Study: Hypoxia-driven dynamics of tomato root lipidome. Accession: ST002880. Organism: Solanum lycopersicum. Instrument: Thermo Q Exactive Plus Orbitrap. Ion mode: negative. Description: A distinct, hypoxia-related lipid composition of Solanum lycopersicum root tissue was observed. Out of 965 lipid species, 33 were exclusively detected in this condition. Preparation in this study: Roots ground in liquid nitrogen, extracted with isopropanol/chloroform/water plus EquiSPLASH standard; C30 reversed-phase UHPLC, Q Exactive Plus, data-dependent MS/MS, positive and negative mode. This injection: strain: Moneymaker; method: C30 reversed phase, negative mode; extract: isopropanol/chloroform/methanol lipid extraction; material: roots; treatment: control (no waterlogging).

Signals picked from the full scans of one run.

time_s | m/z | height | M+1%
2306 | 262.9117 | 9.1e4 | -
2306 | 173.8950 | 9.0e4 | -
2306 | 329.9017 | 8.7e4 | -
2306 | 164.9464 | 7.0e4 | -
2308 | 130.9277 | 5.3e5 | -
2308 | 312.8363 | 4.9e5 | 28
2308 | 131.9144 | 3.7e5 | -
2308 | 146.9206 | 3.3e5 | 11
2308 | 280.8982 | 2.6e5 | -
2308 | 118.9351 | 2.5e5 | 10
2308 | 101.9227 | 2.5e5 | -
2308 | 328.8102 | 2.1e5 | -
2308 | 176.9124 | 1.9e5 | -
2308 | 115.9608 | 1.5e5 | -
2308 | 116.9229 | 1.4e5 | -
2308 | 116.9689 | 1.4e5 | -
2308 | 328.8311 | 1.4e5 | -
2308 | 144.9162 | 1.4e5 | -
2308 | 226.9621 | 1.3e5 | -
2308 | 161.9175 | 1.2e5 | -
2308 | 115.9405 | 1.2e5 | -
2308 | 144.9801 | 8.6e4 | -
2308 | 159.9820 | 8.4e4 | -
2308 | 132.9149 | 7.8e4 | -
2308 | 229.9056 | 6.4e4 | -
2308 | 158.9229 | 5.2e4 | -
2310 | 417.8758 | 5.0e5 | 36
2310 | 242.9056 | 4.4e5 | -
2310 | 228.8534 | 2.6e5 | -
2310 | 260.8989 | 2.1e5 | -
2310 | 235.0847 | 1.8e5 | -
2310 | 115.8787 | 1.7e5 | -
2310 | 275.8956 | 1.5e5 | -
2310 | 101.9399 | 1.4e5 | -
2310 | 160.9782 | 1.3e5 | -
2310 | 160.9900 | 1.3e5 | -
2310 | 244.8229 | 1.2e5 | -
2310 | 148.9377 | 1.2e5 | -
2310 | 272.9012 | 9.7e4 | -
2310 | 150.8884 | 9.6e4 | -
2310 | 371.8859 | 7.9e4 | -
2310 | 287.8663 | 6.8e4 | -
2310 | 245.8487 | 5.9e4 | -
2310 | 240.9111 | 5.3e4 | -
2311 | 188.8870 | 4.9e5 | -
2311 | 184.8889 | 4.8e5 | -
2311 | 330.8570 | 4.5e5 | 14
2311 | 160.8916 | 4.5e5 | -
2311 | 159.8928 | 4.4e5 | -
2311 | 335.8561 | 4.3e5 | -
2311 | 156.8938 | 3.8e5 | -
2311 | 189.8882 | 3.6e5 | -
2311 | 186.8872 | 3.4e5 | -
2311 | 161.8930 | 2.4e5 | -
2311 | 164.8945 | 2.3e5 | -
2311 | 246.8236 | 1.6e5 | -
2311 | 116.8859 | 1.4e5 | -
2311 | 116.9315 | 1.4e5 | -
2311 | 193.0377 | 1.3e5 | -
2311 | 240.8250 | 1.2e5 | -
2311 | 146.8974 | 1.0e5 | -
2311 | 144.8655 | 1.0e5 | -
2311 | 192.8819 | 7.7e4 | -
2311 | 242.8231 | 7.5e4 | -
2311 | 158.8850 | 7.5e4 | -
2311 | 290.8658 | 7.5e4 | -
2311 | 143.8978 | 7.4e4 | -
2311 | 178.8874 | 7.3e4 | -
2311 | 158.9093 | 7.3e4 | -
2311 | 295.0064 | 6.8e4 | -
2311 | 415.8812 | 6.8e4 | -
2311 | 144.9586 | 6.7e4 | -
2311 | 248.8257 | 6.5e4 | -
2311 | 196.8782 | 6.3e4 | -
2311 | 245.8238 | 6.3e4 | -
2311 | 155.8860 | 6.0e4 | -
2311 | 144.8967 | 5.7e4 | -
2313 | 174.9552 | 3.9e5 | -
2313 | 192.8897 | 2.8e5 | -
2313 | 134.9206 | 2.5e5 | -
2313 | 144.0655 | 2.0e5 | -
2313 | 243.8240 | 9.6e4 | -
2313 | 194.8826 | 9.5e4 | -
2313 | 161.8846 | 8.9e4 | -
2313 | 237.0801 | 8.3e4 | -
2313 | 159.8838 | 7.2e4 | -
2313 | 140.8987 | 6.8e4 | -
2313 | 206.8502 | 5.5e4 | -
2314 | 236.0825 | 2.1e5 | -
2314 | 202.8567 | 1.7e5 | -
2314 | 116.9307 | 1.2e5 | -
2314 | 116.9673 | 1.2e5 | -
2314 | 307.9047 | 7.3e4 | -
2316 | 256.9062 | 4.2e5 | -
2316 | 198.8637 | 2.4e5 | -
2316 | 195.0327 | 7.3e4 | -
2316 | 103.9298 | 5.8e4 | -
2316 | 358.8261 | 5.6e4 | -
2316 | 174.9331 | 5.6e4 | -
2317 | 127.0388 | 8.6e4 | -
2317 | 199.8824 | 6.9e4 | -
2317 | 390.8704 | 5.8e4 | -
2317 | 191.8830 | 5.7e4 | -
2317 | 196.8846 | 5.3e4 | -
2321 | 147.9200 | 5.1e5 | -
2322 | 148.9379 | 2.1e5 | -
2322 | 193.0274 | 6.7e4 | -
2322 | 132.9792 | 6.2e4 | -
2322 | 132.9724 | 5.3e4 | -
2324 | 134.8936 | 5.4e5 | -
2324 | 115.9594 | 1.6e5 | -
2324 | 144.9782 | 8.6e4 | -
2324 | 104.9275 | 5.8e4 | -
2324 | 159.0395 | 5.8e4 | -
2326 | 362.8755 | 1.4e5 | 34
2327 | 106.9170 | 1.2e5 | -
2335 | 144.9164 | 1.2e5 | -
2338 | 131.0337 | 3.5e5 | -
2338 | 150.9334 | 8.6e4 | -
2338 | 175.9586 | 8.0e4 | -
2340 | 144.9174 | 1.0e5 | -
2340 | 193.9304 | 1.0e5 | -
2340 | 116.8871 | 5.9e4 | -
2341 | 115.9606 | 1.2e5 | -
2341 | 118.9313 | 8.2e4 | -
2343 | 131.9144 | 2.6e5 | -
2346 | 100.9245 | 4.1e5 | -
2348 | 144.8668 | 8.0e4 | -
2351 | 134.8936 | 5.0e5 | -
2351 | 116.9236 | 1.0e5 | -
2354 | 130.9277 | 3.9e5 | -
2354 | 144.9797 | 8.6e4 | -
2360 | 201.1125 | 1.9e5 | -
2360 | 112.9978 | 6.9e4 | -
2362 | 116.9236 | 8.1e4 | -
2362 | 322.8868 | 5.5e4 | -
2363 | 189.9307 | 5.3e4 | -
2365 | 131.9144 | 2.8e5 | -
2365 | 115.9153 | 1.6e5 | -
2365 | 115.8798 | 1.0e5 | -
2365 | 193.9306 | 1.0e5 | -
2365 | 144.8670 | 6.7e4 | -
2372 | 116.9684 | 6.7e4 | -
2381 | 115.9156 | 1.4e5 | -
2381 | 115.8787 | 1.4e5 | -
2381 | 144.8657 | 8.4e4 | -
2381 | 116.8865 | 6.9e4 | -
2385 | 112.9977 | 6.5e4 | -
2385 | 116.9684 | 6.0e4 | -
2387 | 115.8796 | 1.2e5 | -
2390 | 117.9177 | 5.6e5 | -
2390 | 115.9151 | 1.5e5 | -
2390 | 112.9803 | 5.4e4 | -
2396 | 193.9312 | 7.7e4 | 21
2396 | 144.9792 | 7.6e4 | -
2398 | 116.9681 | 6.4e4 | -
2399 | 115.9155 | 1.5e5 | -
2399 | 115.9598 | 1.2e5 | -
2399 | 113.0231 | 1.2e5 | -
2401 | 115.9158 | 1.3e5 | -
2403 | 112.9977 | 6.5e4 | -
2409 | 115.9150 | 1.4e5 | -
2410 | 146.9221 | 4.9e5 | -
2415 | 188.1002 | 1.2e5 | -
2415 | 112.9978 | 8.3e4 | -
2415 | 126.0184 | 7.7e4 | -
2416 | 127.0389 | 9.7e4 | -
2419 | 115.8786 | 1.2e5 | -
2423 | 115.9603 | 1.1e5 | -
2423 | 116.9688 | 5.8e4 | -
2425 | 146.9221 | 5.0e5 | -
2425 | 144.9794 | 8.1e4 | -
2426 | 144.9167 | 9.7e4 | -
2427 | 144.9169 | 1.0e5 | -
2435 | 117.9177 | 5.3e5 | -
2435 | 193.9306 | 7.4e4 | -
2437 | 113.0230 | 1.1e5 | -
2441 | 115.9605 | 1.1e5 | -
2445 | 144.9173 | 8.9e4 | -
